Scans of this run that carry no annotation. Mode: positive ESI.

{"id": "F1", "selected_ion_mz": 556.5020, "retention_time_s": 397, "msms": [[132.991, 314], [176.985, 204], [213.070, 58], [220.979, 151], [257.064, 139], [264.976, 106], [301.060, 110], [370.963, 184], [371.966, 50], [451.045, 54], [458.459, 45], [539.032, 1000], [540.036, 274], [541.035, 70], [549.498, 62], [550.001, 46], [553.041, 73], [554.037, 57]]}

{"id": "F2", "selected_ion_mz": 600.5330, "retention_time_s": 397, "msms": [[132.992, 282], [173.030, 92], [176.986, 293], [220.982, 163], [257.067, 111], [264.978, 98], [301.061, 82], [302.068, 77], [315.064, 130], [352.964, 86], [364.875, 98], [414.960, 256], [539.036, 69], [583.028, 1000], [584.030, 238], [593.495, 105], [597.031, 141], [598.030, 152]]}

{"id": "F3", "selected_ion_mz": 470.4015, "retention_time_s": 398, "msms": [[132.991, 168], [176.986, 127], [264.979, 56], [361.966, 157], [370.971, 93], [372.950, 179], [373.449, 107], [451.041, 162], [452.044, 93], [453.001, 77], [461.509, 1000], [462.010, 819], [462.513, 109], [463.012, 75], [463.984, 541], [464.486, 372], [464.984, 59], [468.056, 205]]}

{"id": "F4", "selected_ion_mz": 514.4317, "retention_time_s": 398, "msms": [[132.992, 98], [176.985, 39], [220.979, 19], [257.064, 29], [326.967, 35], [405.958, 18], [414.465, 48], [414.963, 23], [495.037, 332], [496.037, 104], [497.036, 30], [505.504, 220], [506.004, 75], [506.397, 18], [506.502, 41], [507.979, 84], [508.482, 56], [512.052, 1000]]}

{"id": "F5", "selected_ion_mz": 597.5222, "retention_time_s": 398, "msms": [[115.030, 394], [117.008, 258], [132.992, 669], [133.995, 174], [173.030, 640], [176.985, 483], [220.979, 233], [227.073, 237], [257.057, 165], [301.057, 178], [308.972, 267], [315.067, 165], [414.956, 686], [415.960, 271], [504.928, 182], [553.042, 148], [583.027, 1000], [584.032, 254]]}

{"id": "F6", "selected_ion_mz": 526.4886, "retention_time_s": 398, "msms": [[117.008, 28], [132.991, 203], [133.993, 24], [176.987, 102], [183.080, 27], [220.980, 114], [227.077, 21], [238.977, 20], [264.975, 43], [271.069, 43], [282.972, 23], [308.972, 27], [315.065, 96], [326.969, 486], [327.971, 66], [509.043, 1000], [510.046, 322], [511.047, 53]]}

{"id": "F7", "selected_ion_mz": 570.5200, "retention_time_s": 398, "msms": [[132.992, 173], [176.986, 216], [177.992, 35], [220.981, 105], [238.981, 41], [264.977, 108], [271.069, 99], [282.972, 50], [308.970, 64], [315.062, 81], [326.970, 42], [370.965, 329], [371.967, 102], [480.458, 47], [553.039, 1000], [554.040, 501], [555.048, 84], [556.044, 44]]}

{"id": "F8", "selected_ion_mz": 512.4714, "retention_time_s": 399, "msms": [[132.991, 169], [169.076, 42], [176.986, 177], [198.984, 37], [213.068, 82], [220.981, 87], [257.066, 83], [264.978, 48], [271.070, 37], [282.975, 37], [301.059, 102], [326.968, 210], [327.969, 80], [495.038, 1000], [496.040, 229], [497.041, 47], [505.512, 57], [509.041, 69]]}

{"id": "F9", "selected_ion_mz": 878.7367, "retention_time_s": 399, "msms": [[117.010, 318], [132.990, 466], [161.006, 140], [176.989, 191], [220.977, 157], [264.985, 174], [271.072, 212], [272.107, 110], [312.958, 119], [352.968, 254], [521.732, 114], [624.854, 110], [667.837, 106], [703.610, 110], [856.608, 110], [861.002, 1000], [861.998, 860], [863.013, 191]]}

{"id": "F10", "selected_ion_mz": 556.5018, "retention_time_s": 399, "msms": [[132.992, 404], [176.985, 582], [220.983, 293], [242.979, 284], [257.063, 226], [301.057, 250], [315.068, 250], [370.964, 490], [371.964, 322], [449.953, 284], [450.453, 308], [451.045, 221], [458.455, 461], [458.963, 187], [539.031, 1000], [540.036, 582], [549.499, 221], [550.017, 226]]}

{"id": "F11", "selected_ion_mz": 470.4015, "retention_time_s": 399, "msms": [[132.992, 116], [176.986, 90], [220.985, 38], [282.975, 64], [361.965, 84], [370.969, 38], [372.949, 71], [373.449, 39], [451.043, 684], [452.044, 193], [452.997, 32], [453.048, 35], [461.508, 576], [462.009, 219], [462.509, 57], [463.986, 153], [464.486, 94], [468.057, 1000]]}

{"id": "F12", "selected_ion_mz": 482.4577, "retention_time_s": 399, "msms": [[133.039, 165], [177.049, 141], [183.144, 31], [199.053, 25], [221.058, 60], [239.065, 35], [265.070, 23], [271.166, 36], [283.074, 497], [284.076, 72], [315.177, 46], [377.191, 27], [384.103, 28], [421.198, 21], [450.125, 30], [465.213, 1000], [466.217, 263], [467.217, 58]]}

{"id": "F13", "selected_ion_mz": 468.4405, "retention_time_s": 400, "msms": [[133.038, 431], [177.048, 277], [213.146, 70], [221.060, 144], [243.066, 61], [257.155, 160], [258.161, 39], [265.069, 86], [283.074, 269], [284.078, 50], [302.168, 41], [362.091, 142], [371.100, 50], [407.190, 38], [451.202, 1000], [452.205, 238], [453.210, 57], [465.203, 39]]}

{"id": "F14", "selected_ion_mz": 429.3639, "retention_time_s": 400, "msms": [[113.090, 207], [124.035, 303], [127.101, 303], [133.038, 1000], [144.026, 293], [144.971, 218], [155.044, 744], [166.026, 271], [177.049, 532], [188.035, 457], [188.975, 330], [199.057, 346], [210.040, 223], [232.045, 702], [315.174, 239], [318.076, 234], [329.071, 378], [377.082, 266]]}

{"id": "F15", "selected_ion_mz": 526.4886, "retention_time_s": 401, "msms": [[133.085, 263], [134.087, 21], [177.112, 164], [178.114, 21], [183.210, 57], [221.138, 84], [239.149, 28], [265.163, 26], [271.263, 75], [283.173, 34], [309.189, 26], [315.288, 62], [316.292, 26], [327.201, 515], [328.204, 95], [509.404, 1000], [510.408, 252], [511.410, 59]]}

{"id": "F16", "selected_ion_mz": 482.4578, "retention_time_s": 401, "msms": [[117.089, 27], [133.085, 203], [134.088, 23], [177.111, 116], [183.212, 48], [221.137, 73], [239.145, 22], [265.165, 55], [271.262, 33], [272.268, 26], [283.175, 547], [284.177, 69], [315.288, 57], [450.281, 23], [450.786, 25], [465.379, 1000], [466.382, 321], [467.389, 70]]}

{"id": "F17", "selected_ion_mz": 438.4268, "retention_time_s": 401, "msms": [[124.080, 40], [133.086, 255], [134.092, 39], [151.096, 52], [177.112, 129], [195.123, 47], [199.126, 75], [227.233, 35], [239.149, 633], [240.151, 80], [271.259, 42], [315.291, 47], [316.293, 37], [406.257, 42], [417.250, 42], [421.351, 1000], [422.356, 241], [423.357, 50]]}

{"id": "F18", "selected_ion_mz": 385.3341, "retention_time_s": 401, "msms": [[113.133, 239], [117.092, 260], [124.080, 250], [133.086, 1000], [155.097, 250], [163.026, 437], [166.088, 239], [168.106, 312], [177.113, 562], [181.193, 250], [215.063, 250], [221.140, 583], [233.066, 573], [239.156, 260], [301.194, 239], [343.226, 239], [349.175, 239], [367.251, 281]]}

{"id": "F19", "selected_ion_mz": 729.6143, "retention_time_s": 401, "msms": [[111.116, 178], [117.091, 265], [131.070, 239], [133.085, 1000], [177.112, 838], [183.211, 194], [221.137, 664], [265.164, 553], [271.263, 693], [309.193, 191], [315.289, 528], [353.216, 479], [397.238, 197], [465.377, 175], [509.397, 188], [547.330, 709], [548.336, 256], [549.328, 155]]}

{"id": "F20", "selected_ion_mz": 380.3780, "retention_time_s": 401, "msms": [[113.135, 150], [124.075, 90], [133.086, 243], [138.981, 101], [139.143, 86], [151.097, 127], [167.173, 90], [169.197, 135], [177.117, 157], [195.123, 1000], [255.167, 82], [257.105, 116], [271.261, 127], [274.178, 82], [363.311, 655], [364.312, 187], [365.333, 86], [378.306, 120]]}

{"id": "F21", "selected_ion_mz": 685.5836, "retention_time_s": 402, "msms": [[117.089, 121], [133.085, 1000], [175.095, 144], [177.113, 622], [183.212, 167], [221.139, 359], [265.164, 212], [271.261, 341], [283.170, 131], [309.189, 204], [315.289, 332], [327.204, 136], [353.218, 199], [359.315, 177], [441.269, 128], [503.305, 477], [504.308, 209], [641.478, 131]]}

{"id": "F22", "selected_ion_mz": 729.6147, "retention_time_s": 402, "msms": [[133.085, 1000], [134.088, 258], [161.118, 246], [175.094, 159], [177.112, 779], [183.211, 246], [221.140, 508], [227.233, 162], [265.164, 399], [271.264, 221], [309.190, 330], [315.291, 763], [316.291, 162], [353.217, 324], [397.250, 196], [441.272, 165], [503.307, 249], [547.331, 424]]}

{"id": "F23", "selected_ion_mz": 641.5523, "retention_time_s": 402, "msms": [[133.085, 795], [177.111, 831], [183.209, 165], [184.214, 144], [221.138, 418], [265.164, 211], [271.263, 344], [309.190, 219], [315.288, 260], [325.198, 1000], [337.104, 823], [338.109, 295], [353.216, 177], [371.222, 125], [459.281, 840], [460.282, 158], [553.425, 122], [597.453, 118]]}

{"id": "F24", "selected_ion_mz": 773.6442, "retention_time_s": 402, "msms": [[117.091, 271], [131.072, 514], [133.085, 1000], [177.112, 514], [183.208, 300], [221.141, 821], [227.238, 407], [265.164, 443], [271.268, 386], [309.188, 371], [315.290, 450], [327.193, 207], [328.199, 243], [397.241, 207], [591.360, 379], [592.362, 343], [707.483, 450], [770.479, 293]]}

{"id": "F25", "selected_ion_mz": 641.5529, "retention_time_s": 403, "msms": [[133.039, 480], [177.049, 477], [221.061, 290], [265.070, 294], [271.167, 125], [309.079, 140], [315.176, 215], [325.083, 1000], [326.087, 288], [336.984, 855], [337.989, 230], [341.049, 225], [353.088, 87], [371.095, 109], [415.102, 94], [459.117, 445], [460.120, 100], [597.249, 102]]}

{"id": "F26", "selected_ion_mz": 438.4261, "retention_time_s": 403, "msms": [[133.038, 312], [134.039, 37], [141.113, 54], [151.042, 39], [155.044, 39], [177.048, 79], [178.054, 30], [183.143, 54], [195.052, 75], [221.060, 99], [239.064, 793], [240.064, 112], [243.062, 31], [271.165, 38], [315.174, 74], [421.201, 1000], [422.205, 352], [423.206, 82]]}

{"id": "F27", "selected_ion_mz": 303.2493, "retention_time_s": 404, "msms": [[88.996, 69], [106.996, 80], [107.034, 77], [116.979, 74], [132.909, 60], [145.033, 1000], [146.035, 157], [155.012, 91], [191.031, 63], [201.074, 217], [202.099, 69], [259.938, 54], [263.759, 54], [284.162, 57], [285.124, 54], [285.174, 60], [291.962, 60], [294.962, 57]]}

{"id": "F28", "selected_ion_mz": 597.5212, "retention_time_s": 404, "msms": [[117.049, 181], [127.102, 89], [133.038, 855], [177.049, 537], [183.145, 290], [221.059, 388], [223.071, 87], [239.061, 100], [265.069, 206], [266.077, 118], [271.165, 187], [283.074, 133], [309.082, 106], [315.176, 374], [371.095, 147], [415.106, 1000], [416.108, 206], [553.242, 102]]}

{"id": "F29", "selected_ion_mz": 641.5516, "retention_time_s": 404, "msms": [[133.038, 601], [177.048, 727], [183.145, 294], [221.058, 361], [227.156, 105], [265.069, 176], [271.166, 120], [309.082, 215], [315.178, 350], [325.083, 1000], [326.081, 230], [327.083, 202], [336.985, 794], [337.990, 247], [353.092, 112], [415.104, 114], [459.118, 485], [460.118, 118]]}

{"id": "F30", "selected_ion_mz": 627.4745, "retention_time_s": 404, "msms": [[103.001, 45], [133.040, 43], [160.931, 43], [173.103, 50], [323.968, 41], [325.083, 1000], [326.085, 198], [327.086, 52], [336.982, 93], [359.124, 40], [384.807, 38], [405.735, 53], [416.107, 55], [441.222, 60], [490.287, 47], [525.152, 41], [552.176, 45], [573.001, 40]]}

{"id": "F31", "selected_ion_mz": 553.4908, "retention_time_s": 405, "msms": [[113.092, 81], [133.038, 692], [134.042, 79], [177.048, 535], [183.145, 94], [221.059, 426], [222.065, 88], [223.065, 73], [227.155, 147], [265.068, 173], [271.165, 315], [272.165, 72], [283.073, 160], [315.177, 245], [327.083, 140], [371.095, 1000], [372.097, 191], [465.209, 81]]}

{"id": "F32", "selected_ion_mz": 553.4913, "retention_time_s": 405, "msms": [[117.090, 114], [133.086, 938], [177.111, 586], [183.209, 295], [221.138, 216], [222.140, 70], [227.238, 151], [239.147, 72], [265.164, 129], [271.264, 147], [283.175, 116], [309.192, 76], [315.290, 293], [327.201, 246], [353.220, 72], [371.227, 1000], [372.230, 173], [509.408, 116]]}

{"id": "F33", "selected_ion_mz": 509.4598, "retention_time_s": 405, "msms": [[127.147, 83], [133.085, 574], [134.089, 50], [177.111, 654], [178.113, 54], [183.210, 165], [221.138, 147], [222.142, 101], [239.145, 90], [271.264, 89], [283.174, 71], [315.290, 220], [327.202, 1000], [328.203, 193], [329.208, 55], [421.353, 56], [465.375, 50], [466.373, 55]]}

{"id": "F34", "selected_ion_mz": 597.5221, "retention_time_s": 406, "msms": [[117.091, 103], [131.073, 105], [133.085, 918], [177.112, 702], [183.211, 240], [184.211, 103], [221.140, 401], [239.147, 89], [265.164, 198], [266.169, 93], [271.261, 282], [283.174, 96], [315.287, 287], [327.206, 126], [371.225, 189], [415.254, 1000], [416.256, 219], [509.407, 131]]}

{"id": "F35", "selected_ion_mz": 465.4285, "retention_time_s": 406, "msms": [[111.114, 61], [133.085, 798], [134.090, 73], [177.112, 347], [178.115, 50], [195.122, 143], [210.127, 38], [221.136, 78], [222.141, 39], [227.239, 58], [239.151, 149], [265.166, 47], [271.260, 66], [283.175, 1000], [284.175, 42], [285.176, 46], [315.293, 82], [329.690, 38]]}

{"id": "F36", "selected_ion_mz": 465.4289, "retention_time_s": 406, "msms": [[113.135, 37], [133.086, 413], [135.102, 45], [161.119, 38], [175.093, 42], [177.111, 315], [183.212, 60], [195.122, 52], [221.136, 136], [228.243, 33], [239.147, 119], [265.163, 69], [271.260, 100], [272.266, 39], [283.176, 1000], [284.176, 170], [285.177, 52], [315.287, 84]]}

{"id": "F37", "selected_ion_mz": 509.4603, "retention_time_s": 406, "msms": [[113.134, 56], [131.081, 64], [133.085, 449], [134.089, 101], [177.112, 296], [178.113, 112], [183.209, 87], [195.122, 125], [221.137, 220], [239.146, 167], [265.164, 64], [271.262, 125], [283.176, 117], [315.289, 136], [327.201, 1000], [328.204, 231], [329.209, 61], [465.375, 74]]}

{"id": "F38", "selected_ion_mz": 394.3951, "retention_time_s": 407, "msms": [[107.070, 24], [113.134, 20], [127.147, 41], [133.085, 164], [141.160, 20], [151.094, 56], [155.097, 14], [177.112, 106], [183.213, 19], [195.122, 1000], [196.125, 109], [197.126, 31], [265.195, 14], [271.263, 22], [377.326, 587], [377.396, 16], [378.330, 124], [379.332, 45]]}

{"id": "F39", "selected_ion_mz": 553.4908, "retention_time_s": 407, "msms": [[127.145, 114], [133.086, 845], [135.118, 87], [177.111, 717], [183.212, 166], [221.138, 223], [227.238, 141], [271.262, 144], [283.174, 141], [309.187, 98], [315.287, 326], [316.294, 147], [327.204, 147], [328.199, 87], [371.227, 1000], [372.228, 171], [465.376, 122], [509.405, 136]]}

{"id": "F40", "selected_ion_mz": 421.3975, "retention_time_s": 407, "msms": [[115.085, 29], [127.147, 45], [133.085, 363], [134.090, 50], [144.075, 32], [151.094, 79], [177.110, 157], [178.115, 32], [183.211, 48], [184.213, 27], [188.104, 54], [195.121, 63], [221.139, 29], [239.148, 1000], [240.151, 136], [258.193, 28], [315.287, 52], [344.104, 28]]}

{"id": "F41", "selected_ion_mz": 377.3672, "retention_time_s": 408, "msms": [[111.113, 34], [113.131, 34], [125.134, 35], [133.085, 376], [151.096, 162], [152.102, 38], [166.091, 39], [177.111, 228], [178.119, 44], [183.213, 32], [188.107, 39], [195.122, 1000], [196.125, 69], [199.065, 32], [241.196, 34], [271.268, 37], [289.279, 52], [333.176, 44]]}

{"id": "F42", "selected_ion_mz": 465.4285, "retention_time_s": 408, "msms": [[97.102, 42], [113.134, 55], [133.086, 364], [134.090, 51], [177.112, 179], [183.209, 129], [195.122, 113], [196.125, 43], [221.139, 111], [239.148, 57], [265.164, 58], [271.263, 105], [283.176, 1000], [284.181, 109], [285.178, 43], [377.324, 41], [399.327, 43], [421.354, 46]]}

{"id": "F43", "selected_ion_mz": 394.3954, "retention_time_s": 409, "msms": [[89.058, 21], [107.070, 20], [127.146, 30], [128.152, 14], [133.086, 214], [141.163, 20], [151.094, 25], [177.112, 104], [178.115, 16], [183.211, 40], [184.214, 15], [195.123, 1000], [196.125, 132], [197.124, 17], [271.264, 21], [377.327, 788], [378.329, 232], [379.331, 17]]}

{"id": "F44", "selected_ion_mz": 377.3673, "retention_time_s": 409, "msms": [[107.074, 42], [113.133, 49], [115.076, 40], [125.132, 38], [133.085, 399], [152.022, 40], [157.101, 38], [158.999, 42], [177.112, 163], [180.114, 43], [183.208, 42], [188.106, 47], [195.122, 1000], [195.153, 62], [196.125, 56], [271.260, 40], [339.184, 47], [367.708, 43]]}

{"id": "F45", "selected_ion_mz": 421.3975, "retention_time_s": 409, "msms": [[113.131, 39], [127.149, 81], [133.085, 524], [134.089, 47], [151.096, 63], [175.153, 44], [177.112, 166], [183.141, 36], [183.213, 63], [221.138, 99], [227.239, 45], [239.148, 1000], [240.156, 93], [291.237, 41], [315.294, 38], [328.288, 36], [391.175, 51], [418.737, 35]]}

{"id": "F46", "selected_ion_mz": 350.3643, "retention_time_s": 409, "msms": [[107.068, 24], [113.129, 28], [127.146, 49], [133.087, 104], [141.164, 25], [142.169, 19], [149.058, 21], [151.096, 1000], [152.101, 113], [155.094, 23], [183.058, 19], [183.210, 54], [208.146, 23], [230.154, 22], [255.199, 18], [315.288, 20], [333.300, 173], [334.303, 40]]}

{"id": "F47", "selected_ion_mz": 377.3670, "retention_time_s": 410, "msms": [[133.086, 588], [149.018, 68], [149.065, 65], [151.097, 212], [167.037, 65], [177.112, 159], [183.205, 112], [193.065, 71], [195.122, 1000], [196.127, 162], [197.134, 65], [197.154, 68], [233.119, 62], [236.180, 65], [270.878, 74], [271.257, 76], [275.165, 59], [302.911, 68]]}

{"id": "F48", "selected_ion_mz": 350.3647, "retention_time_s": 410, "msms": [[107.074, 144], [127.152, 71], [129.049, 61], [133.087, 122], [141.167, 61], [151.096, 1000], [152.098, 105], [183.208, 66], [214.029, 59], [226.079, 59], [259.108, 73], [277.184, 59], [292.092, 61], [333.298, 434], [334.305, 127], [335.321, 71], [337.096, 71], [348.139, 61]]}

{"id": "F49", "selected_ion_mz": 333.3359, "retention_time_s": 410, "msms": [[105.032, 159], [106.033, 49], [128.152, 49], [133.084, 157], [134.091, 75], [141.166, 75], [149.059, 1000], [150.062, 208], [151.065, 49], [151.096, 283], [152.098, 49], [167.176, 49], [203.063, 57], [227.121, 49], [245.152, 57], [257.108, 51], [287.062, 57], [291.155, 62]]}

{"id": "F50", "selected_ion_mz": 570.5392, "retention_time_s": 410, "msms": [[133.085, 184], [134.088, 29], [177.112, 213], [183.209, 77], [221.137, 118], [261.112, 24], [265.164, 52], [271.263, 52], [283.173, 48], [309.191, 57], [315.291, 46], [327.204, 52], [371.227, 938], [372.231, 178], [373.235, 40], [553.431, 1000], [554.433, 340], [555.437, 75]]}

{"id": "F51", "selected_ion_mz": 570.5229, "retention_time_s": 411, "msms": [[133.085, 216], [134.091, 29], [177.112, 171], [183.210, 82], [221.137, 109], [227.234, 36], [265.165, 70], [271.261, 55], [283.176, 74], [309.190, 60], [315.287, 91], [327.201, 69], [371.227, 685], [372.229, 140], [465.375, 44], [553.431, 1000], [554.434, 336], [555.437, 82]]}

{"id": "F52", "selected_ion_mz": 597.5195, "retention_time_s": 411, "msms": [[127.149, 139], [133.085, 786], [135.103, 169], [175.093, 143], [177.112, 1000], [183.210, 425], [184.212, 147], [221.139, 372], [227.237, 165], [265.162, 293], [271.261, 252], [283.176, 173], [309.189, 342], [315.290, 444], [327.202, 181], [415.253, 809], [416.255, 241], [594.408, 184]]}

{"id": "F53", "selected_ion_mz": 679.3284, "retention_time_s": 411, "msms": [[105.034, 35], [121.062, 34], [125.060, 31], [159.116, 31], [168.105, 33], [184.071, 43], [228.135, 31], [289.174, 42], [337.105, 475], [338.107, 103], [365.071, 38], [365.135, 1000], [366.140, 263], [367.148, 51], [567.743, 35], [636.425, 36], [676.457, 33], [677.475, 188]]}

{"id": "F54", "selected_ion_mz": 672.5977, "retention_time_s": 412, "msms": [[101.097, 540], [163.074, 473], [164.083, 311], [173.154, 824], [183.104, 297], [231.197, 1000], [233.173, 351], [234.181, 297], [247.195, 297], [291.210, 486], [316.228, 311], [325.172, 351], [347.275, 311], [365.303, 297], [395.156, 324], [486.752, 338], [541.418, 338], [655.502, 757]]}

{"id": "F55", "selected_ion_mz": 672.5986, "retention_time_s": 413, "msms": [[105.032, 120], [115.111, 351], [117.088, 165], [149.062, 120], [163.074, 180], [173.153, 1000], [174.155, 114], [175.131, 147], [189.156, 96], [231.196, 559], [232.199, 102], [233.173, 120], [289.239, 312], [309.221, 93], [347.275, 141], [365.130, 177], [426.312, 99], [655.497, 519]]}

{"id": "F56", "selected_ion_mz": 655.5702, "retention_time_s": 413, "msms": [[115.111, 328], [173.153, 1000], [174.159, 269], [175.131, 204], [177.108, 215], [231.196, 634], [232.200, 194], [233.177, 204], [289.230, 161], [296.198, 167], [337.106, 613], [338.107, 468], [339.115, 231], [365.138, 296], [459.282, 328], [487.309, 215], [641.486, 462], [642.499, 156]]}

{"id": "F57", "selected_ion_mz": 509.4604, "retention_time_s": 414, "msms": [[113.131, 76], [117.091, 56], [133.086, 505], [177.111, 213], [178.111, 78], [183.213, 143], [195.126, 99], [207.171, 54], [220.093, 54], [221.136, 123], [239.143, 121], [265.165, 85], [271.264, 62], [283.172, 83], [315.283, 97], [327.201, 1000], [328.199, 113], [329.208, 68]]}

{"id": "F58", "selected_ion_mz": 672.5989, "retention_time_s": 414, "msms": [[115.111, 197], [117.090, 64], [149.057, 72], [163.073, 93], [173.153, 1000], [174.157, 74], [175.132, 141], [231.196, 390], [232.199, 86], [233.172, 120], [289.236, 264], [347.275, 151], [349.254, 72], [355.283, 69], [407.295, 64], [655.503, 498], [656.503, 296], [657.504, 82]]}

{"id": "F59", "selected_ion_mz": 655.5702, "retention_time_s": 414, "msms": [[95.116, 125], [115.110, 568], [117.089, 340], [133.086, 145], [173.154, 1000], [175.134, 166], [177.110, 125], [231.194, 540], [232.198, 270], [289.238, 170], [337.104, 515], [338.108, 589], [339.111, 216], [365.137, 498], [407.294, 162], [459.276, 494], [641.479, 792], [642.482, 237]]}

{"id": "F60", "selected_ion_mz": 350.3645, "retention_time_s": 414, "msms": [[99.118, 31], [107.071, 43], [117.004, 34], [127.148, 32], [133.087, 117], [136.978, 42], [151.096, 1000], [151.124, 35], [152.098, 57], [163.073, 32], [177.005, 37], [183.210, 92], [219.017, 37], [289.269, 35], [313.335, 51], [333.298, 194], [347.733, 43], [348.232, 40]]}

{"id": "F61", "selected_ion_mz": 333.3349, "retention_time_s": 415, "msms": [[105.033, 485], [106.031, 98], [107.073, 101], [119.088, 55], [133.088, 93], [146.843, 48], [149.059, 1000], [150.026, 48], [150.063, 266], [151.096, 425], [152.098, 63], [153.127, 68], [175.901, 53], [215.174, 53], [287.227, 50], [291.277, 50], [312.660, 68], [315.119, 55]]}

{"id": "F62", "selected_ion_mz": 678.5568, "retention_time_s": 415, "msms": [[141.111, 31], [173.146, 26], [234.180, 29], [247.052, 27], [331.203, 27], [333.074, 28], [337.103, 438], [338.110, 59], [339.126, 56], [345.217, 29], [365.136, 1000], [366.138, 202], [367.146, 47], [445.339, 27], [467.308, 29], [506.349, 37], [619.438, 27], [676.530, 30]]}

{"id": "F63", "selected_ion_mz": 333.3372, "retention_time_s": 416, "msms": [[105.033, 177], [106.034, 43], [107.038, 36], [133.083, 61], [149.059, 1000], [149.117, 38], [150.063, 124], [150.977, 45], [151.097, 229], [152.174, 34], [164.873, 34], [183.090, 43], [188.155, 36], [250.999, 38], [295.046, 45], [331.203, 47], [331.259, 38]]}

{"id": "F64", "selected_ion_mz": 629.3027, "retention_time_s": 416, "msms": [[105.034, 575], [117.092, 500], [154.946, 575], [251.118, 600], [261.111, 1000], [262.102, 700], [281.184, 525], [356.285, 600], [363.257, 575], [363.299, 575], [392.233, 600], [393.325, 625], [415.258, 675], [428.359, 600], [455.092, 550], [562.049, 575], [603.878, 550], [611.470, 725]]}

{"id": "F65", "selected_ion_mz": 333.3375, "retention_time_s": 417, "msms": [[89.060, 56], [105.033, 262], [105.066, 40], [106.039, 66], [107.071, 40], [121.121, 46], [133.084, 44], [143.106, 47], [146.911, 44], [149.059, 1000], [150.064, 129], [151.095, 286], [152.102, 51], [164.075, 36], [183.208, 104], [251.014, 42], [313.286, 47], [331.154, 36]]}

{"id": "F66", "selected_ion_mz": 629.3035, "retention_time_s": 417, "msms": [[107.083, 482], [149.022, 428], [157.099, 393], [163.080, 393], [185.056, 428], [261.108, 910], [266.998, 428], [286.284, 464], [292.089, 428], [327.251, 393], [337.107, 625], [338.112, 1000], [428.122, 500], [428.361, 607], [456.786, 500], [599.357, 411], [611.814, 411], [627.373, 411]]}

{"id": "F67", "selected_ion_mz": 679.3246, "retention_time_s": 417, "msms": [[291.193, 21], [291.220, 21], [337.103, 446], [338.106, 77], [339.106, 41], [351.210, 22], [364.232, 20], [365.136, 1000], [366.138, 216], [367.138, 51], [374.160, 24], [397.979, 24], [434.306, 20], [475.362, 32], [513.322, 22], [676.446, 21], [677.404, 27], [677.480, 562]]}

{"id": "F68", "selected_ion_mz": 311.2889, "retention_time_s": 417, "msms": [[110.106, 645], [149.063, 613], [189.035, 613], [196.105, 613], [211.165, 645], [222.029, 710], [265.056, 774], [273.009, 774], [281.157, 677], [291.189, 1000], [300.187, 710], [309.174, 419]]}

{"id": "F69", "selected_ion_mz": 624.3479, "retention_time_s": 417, "msms": [[105.034, 316], [151.041, 91], [163.074, 1000], [221.118, 151], [311.261, 119], [337.105, 298], [338.110, 98], [355.212, 84], [369.137, 119], [427.185, 133], [427.352, 119], [428.177, 161], [461.271, 98], [514.891, 88], [611.458, 81], [613.324, 81], [621.464, 154], [622.442, 102]]}

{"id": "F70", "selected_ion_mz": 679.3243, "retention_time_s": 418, "msms": [[151.070, 23], [233.181, 26], [273.160, 22], [277.055, 23], [327.870, 23], [337.105, 573], [338.108, 180], [339.112, 29], [365.135, 1000], [366.138, 259], [367.138, 53], [374.429, 29], [395.109, 22], [395.196, 22], [406.220, 22], [451.063, 22], [505.354, 22], [677.479, 313]]}

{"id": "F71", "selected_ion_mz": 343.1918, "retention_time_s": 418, "msms": [[105.033, 479], [106.039, 34], [122.068, 31], [133.080, 34], [145.063, 31], [160.985, 28], [163.075, 1000], [164.079, 199], [165.085, 78], [188.011, 29], [221.126, 32], [269.254, 31], [286.170, 28], [291.186, 28], [301.135, 28], [309.224, 40], [341.265, 62], [341.302, 29]]}

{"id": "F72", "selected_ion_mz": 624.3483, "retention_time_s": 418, "msms": [[105.033, 240], [134.080, 41], [145.063, 41], [163.075, 1000], [164.078, 164], [185.081, 44], [221.116, 154], [222.124, 63], [283.070, 39], [311.143, 44], [337.106, 58], [365.132, 54], [369.129, 96], [427.182, 135], [434.073, 44], [564.739, 41], [607.254, 139], [620.445, 41]]}

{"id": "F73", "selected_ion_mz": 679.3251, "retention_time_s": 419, "msms": [[107.083, 39], [149.059, 34], [210.124, 35], [263.159, 32], [267.175, 29], [329.307, 30], [330.742, 30], [337.105, 637], [338.108, 111], [339.103, 52], [365.136, 1000], [366.139, 284], [367.145, 40], [521.236, 34], [667.970, 34], [669.431, 36], [675.971, 41], [677.469, 37]]}

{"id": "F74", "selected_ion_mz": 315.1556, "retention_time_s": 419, "msms": [[77.961, 51], [105.033, 266], [106.039, 46], [149.036, 42], [149.059, 1000], [150.062, 137], [151.063, 42], [170.145, 49], [220.229, 46], [254.250, 49], [279.104, 49], [279.197, 40], [297.243, 49], [298.286, 44]]}

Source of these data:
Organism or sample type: Homo sapiens
Instrument: maXis
Preparation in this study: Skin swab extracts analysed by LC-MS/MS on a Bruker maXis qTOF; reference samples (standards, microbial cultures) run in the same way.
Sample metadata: material: skin swab
Data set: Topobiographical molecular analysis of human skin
